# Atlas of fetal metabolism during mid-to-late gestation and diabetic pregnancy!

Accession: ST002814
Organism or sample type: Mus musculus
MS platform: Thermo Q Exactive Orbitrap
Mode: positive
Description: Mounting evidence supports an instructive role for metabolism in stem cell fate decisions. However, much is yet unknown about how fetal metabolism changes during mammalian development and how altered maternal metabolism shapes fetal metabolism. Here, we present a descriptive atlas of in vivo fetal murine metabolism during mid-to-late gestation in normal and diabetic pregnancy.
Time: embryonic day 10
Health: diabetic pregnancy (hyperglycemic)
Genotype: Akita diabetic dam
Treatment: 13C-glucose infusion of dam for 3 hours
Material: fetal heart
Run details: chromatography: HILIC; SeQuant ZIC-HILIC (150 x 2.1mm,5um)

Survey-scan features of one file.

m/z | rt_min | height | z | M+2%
590.3621 | 1.31 | 1.2e6 | - | -
509.2803 | 1.31 | 4.9e5 | - | -
532.3565 | 1.36 | 1.1e6 | - | -
504.3250 | 1.41 | 1.3e8 | 1 | 5
654.3335 | 1.41 | 1.1e8 | 1 | 8
637.3053 | 1.41 | 7.6e6 | 1 | 9
72.7032 | 1.41 | 6.1e6 | - | -
389.2547 | 1.41 | 2.8e6 | 3 | -
351.2440 | 1.41 | 2.7e6 | 3 | -
72.8147 | 1.41 | 2.3e6 | - | -
294.8618 | 1.41 | 2.0e6 | 3 | -
362.9876 | 1.41 | 1.5e6 | - | -
334.4796 | 1.41 | 1.5e6 | - | -
292.1929 | 1.41 | 1.4e6 | - | -
483.6480 | 1.41 | 9.5e5 | 3 | -
384.5829 | 1.41 | 9.0e5 | - | -
363.2384 | 1.41 | 8.9e5 | - | -
973.5896 | 1.41 | 8.2e5 | 1 | -
334.7304 | 1.41 | 7.3e5 | - | -
350.2078 | 1.41 | 7.2e5 | - | -
491.7974 | 1.41 | 5.7e5 | - | -
990.6160 | 1.41 | 5.1e5 | - | -
328.2014 | 1.41 | 4.4e5 | - | -
290.5245 | 1.41 | 3.8e5 | - | -
638.3383 | 1.46 | 1.4e7 | 1 | 7
256.8512 | 1.46 | 3.3e6 | 3 | -
300.1994 | 1.46 | 3.0e6 | 2 | -
441.7889 | 1.46 | 2.9e6 | 2 | -
621.3113 | 1.46 | 2.1e6 | 1 | -
526.3625 | 1.46 | 1.9e6 | 2 | -
784.5890 | 1.46 | 1.7e6 | 1 | -
434.7813 | 1.46 | 1.5e6 | 2 | -
628.1965 | 1.46 | 1.4e6 | 1 | -
672.3439 | 1.46 | 1.4e6 | 1 | -
445.6372 | 1.46 | 1.3e6 | 3 | -
702.2150 | 1.46 | 1.3e6 | 1 | 44
801.5545 | 1.46 | 9.9e5 | 1 | -
680.4820 | 1.46 | 9.7e5 | 1 | -
554.1775 | 1.46 | 9.3e5 | 1 | -
527.3379 | 1.46 | 8.9e5 | - | -
